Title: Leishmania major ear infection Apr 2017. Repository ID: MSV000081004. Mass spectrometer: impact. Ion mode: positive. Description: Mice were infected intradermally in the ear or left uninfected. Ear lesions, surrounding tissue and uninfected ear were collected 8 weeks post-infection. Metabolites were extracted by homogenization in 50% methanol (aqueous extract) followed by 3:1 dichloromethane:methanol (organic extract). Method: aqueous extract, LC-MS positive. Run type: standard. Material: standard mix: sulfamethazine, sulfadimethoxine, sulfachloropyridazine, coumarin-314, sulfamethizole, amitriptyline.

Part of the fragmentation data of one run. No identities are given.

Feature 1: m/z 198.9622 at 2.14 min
tall [over 25%]:
84.9665,153.9597,174.9786,176.9822,188.9791,192.9868,194.9953
medium [5 to 25%]:
88.9633,97.0107,108.9562,124.9936,125.9661,126.9699,128.9564,148.9923,156.9706,158.9736,170.9668

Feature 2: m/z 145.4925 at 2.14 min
tall [over 25%]:
133.9848,142.9895
medium [5 to 25%]:
84.9654,96.9992,104.0034,124.9820
short [up to 5%]:
97.0135,120.9862,143.9900

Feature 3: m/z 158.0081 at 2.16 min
tall [over 25%]:
133.9859,142.9898
medium [5 to 25%]:
90.9557,97.0114,107.9568,125.0065,130.0699,143.9865,151.9965
short [up to 5%]:
104.0045,124.9784,125.9657,152.9527

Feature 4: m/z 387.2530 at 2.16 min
tall [over 25%]:
139.0095,157.0192,173.0137,181.0553,365.2739
medium [5 to 25%]:
84.9686,141.0225,155.0036,155.0236,158.0224,175.0228,213.0843,262.9337,305.8869,321.3494,331.2223,368.8875,387.2545

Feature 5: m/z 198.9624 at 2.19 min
tall [over 25%]:
84.9673,90.9532,174.9801,176.9849,188.9769,192.9861,194.9964
medium [5 to 25%]:
97.0191,102.9736,108.9639,120.9873,128.9585,135.9473,152.9556,156.9753,158.9669,163.0266,175.9762

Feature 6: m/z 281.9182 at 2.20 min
tall [over 25%]:
182.0654,263.9064
medium [5 to 25%]:
81.0774,181.1649,210.0602,210.0949,238.0890,245.8936,261.9163,264.9079,265.9016,281.9196
short [up to 5%]:
79.0606,185.9355

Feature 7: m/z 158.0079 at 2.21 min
tall [over 25%]:
97.0139,125.0079,133.9848,142.9908
medium [5 to 25%]:
90.9550,99.0171,104.0027,106.9985,108.9599,116.9793,117.9541,124.9827,125.9658,131.9812,134.9870,143.9884,152.9566,155.0008

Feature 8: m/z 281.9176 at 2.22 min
tall [over 25%]:
182.0632,263.9059,281.9194
medium [5 to 25%]:
167.0791,183.0671,201.9262,203.9415,204.9517,210.0603,210.0924,227.8896,237.8853,238.0899,239.0998,245.8942,254.9454,264.9081,265.9096

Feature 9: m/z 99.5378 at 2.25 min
tall [over 25%]:
74.9600,79.0257,82.0742,83.0585,87.0114,88.0158,88.0325,90.9561,93.0290,95.0392,96.0167,97.0156,97.0351
medium [5 to 25%]:
74.9842

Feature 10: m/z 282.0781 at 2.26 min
tall [over 25%]:
182.0638,210.0580,210.0935,238.0884,263.9100,282.0812
medium [5 to 25%]:
154.0719,167.0772,195.0704,203.9416,206.9347,236.0744,239.0974,252.9639,261.9155,264.9095,265.9076
short [up to 5%]:
222.0613

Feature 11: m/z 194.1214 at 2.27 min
tall [over 25%]:
107.0546,135.0490
medium [5 to 25%]:
136.0535,169.9837,194.1204
short [up to 5%]:
108.0531,129.9844,184.9580

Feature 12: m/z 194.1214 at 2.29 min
tall [over 25%]:
107.0551,135.0492,194.1238
medium [5 to 25%]:
80.0558,84.9696,97.0161,119.0302,156.1125,158.9848,161.0909,174.9866,183.9586
short [up to 5%]:
95.0557,97.9963,105.0494,108.0561,147.0010,152.9034

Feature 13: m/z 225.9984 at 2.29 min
tall [over 25%]:
90.9548,116.9751,118.9479,131.9794,174.9881,184.9754,203.9424
medium [5 to 25%]:
74.9625,83.0887,117.9838,128.9550,136.9578,153.9526,156.9843,158.9935,167.9209,189.1128,202.9826

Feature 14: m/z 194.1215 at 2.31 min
tall [over 25%]:
107.0552,135.0491
medium [5 to 25%]:
82.9868,84.9695,103.0115,108.0604,116.0368,136.0507,150.1040,166.9929,169.9846,190.9664,194.1208
short [up to 5%]:
85.1062,150.0116,154.9486,168.9256,176.1219

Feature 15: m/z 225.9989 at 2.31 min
tall [over 25%]:
90.9535,136.9575,174.9898,178.9537,184.9739,203.9421
medium [5 to 25%]:
79.0626,89.9498,108.9658,113.9730,114.9698,119.9585,158.9956,163.9417,181.9573,185.9738,198.1522,200.9479

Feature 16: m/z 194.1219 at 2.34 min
tall [over 25%]:
107.0554,135.0495
medium [5 to 25%]:
84.9669,94.0056,98.9900,105.0758,106.0795,120.9917,142.0222,147.0964,154.9120,157.0233,172.9608,174.9841,179.9616,186.9497,187.9336,194.1202

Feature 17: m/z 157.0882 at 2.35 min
tall [over 25%]:
79.0040,90.9520,95.0177,97.0139,125.0110,142.9892,157.0893
medium [5 to 25%]:
79.0260,100.9512,104.0032,106.0004,106.9937,112.0339,126.9769,127.9957,135.0007,146.9651,152.0144

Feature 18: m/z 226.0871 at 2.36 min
tall [over 25%]:
136.9581,153.9600,174.9905,184.9740,203.9433,226.0893
medium [5 to 25%]:
84.0553,100.9461,108.9692,114.9788,128.9565,131.9805,140.9904,146.9641,152.9637,156.9844,190.0235,204.9500

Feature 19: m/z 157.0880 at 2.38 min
tall [over 25%]:
97.0127,104.0018,106.9975
medium [5 to 25%]:
90.9362,90.9526,95.0159,95.0556,96.0609,97.0723,98.0535,100.0801,104.0201,125.0074,133.9872,135.9504,142.9932,143.0197,150.9796

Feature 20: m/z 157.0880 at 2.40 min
tall [over 25%]:
90.9548,97.0023,125.0076,133.9878,142.9920
medium [5 to 25%]:
86.0121,95.0103,95.1018,97.9820,111.0201,115.9612,125.9679,127.0143,134.1006,134.9360,146.9678,153.0179,153.9603

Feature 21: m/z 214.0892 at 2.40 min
tall [over 25%]:
84.9669,102.9763,186.0572,214.0887
medium [5 to 25%]:
97.0046,120.9859,130.0667,138.9945,142.9889,143.0768,144.9802,184.0750,184.9766,187.0608,202.0552,203.0672,204.9509,212.0748

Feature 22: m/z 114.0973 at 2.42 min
tall [over 25%]:
86.0669,90.9559,108.9643,114.0983
medium [5 to 25%]:
74.9449,85.0692,91.0605,100.9489,104.9563,108.0168

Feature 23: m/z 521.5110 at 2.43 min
tall [over 25%]:
247.9342,250.9165
medium [5 to 25%]:
84.0903,86.1042,95.0179,120.0849,226.9751,229.9243,245.9416,246.9227,259.9362,265.9442,267.8734,319.9336,320.9000,402.8305,433.9429,498.4902

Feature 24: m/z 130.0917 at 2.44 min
tall [over 25%]:
79.0043,84.9666,97.0135,104.0037
medium [5 to 25%]:
84.0524,84.0884,86.0237,88.9616,88.9989,94.0138,98.0140,98.1015,103.9900,106.9994,115.0410,116.9922,120.0317,130.0890

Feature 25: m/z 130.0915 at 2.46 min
tall [over 25%]:
79.0036,97.0145,104.0014,120.0307
medium [5 to 25%]:
83.0212,83.0544,84.0882,88.9610,89.9437,90.9347,95.0221,99.0107,101.0419,105.0005,106.9708,106.9993,112.0159,113.0083

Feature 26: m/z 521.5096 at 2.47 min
tall [over 25%]:
84.0875,95.0194,136.0744,166.0338,173.9979,185.9348,245.9383,247.9334,254.9825,257.9404,268.9105,285.0499,320.9202,321.9277,329.9486,378.8629,498.4933,508.9796

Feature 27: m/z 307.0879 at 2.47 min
tall [over 25%]:
93.0404,96.0752,120.0517,123.0841,124.0921,148.0551,184.0107,204.0457,263.9041,307.0896
medium [5 to 25%]:
80.0556,92.0559,108.0505,136.0442,182.0610,213.1197,241.1092,281.9179

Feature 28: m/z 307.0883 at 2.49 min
tall [over 25%]:
80.0551,92.0560,93.0419,95.0687,96.0742,120.0491,123.0855,124.0929,204.0474,241.1102,263.9070,307.0872
medium [5 to 25%]:
82.0715,83.0664,182.0626,196.0855,213.1150,281.9185

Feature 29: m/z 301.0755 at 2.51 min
tall [over 25%]:
108.0507,301.0756
medium [5 to 25%]:
84.9653,92.0570,93.0406,120.0502,124.0908,138.0626,176.9993,204.0497,226.0309,230.9331,239.0488,250.0098,255.1091,263.9075,280.3396,290.0103

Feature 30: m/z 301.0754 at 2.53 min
tall [over 25%]:
301.0763
medium [5 to 25%]:
79.0272,93.0400,120.0502,136.0454,182.9962,198.0570,227.0093,232.0027,238.0821,248.9434,250.0074,281.9174,290.0144
short [up to 5%]:
84.9653,108.0489,170.9700,172.0167
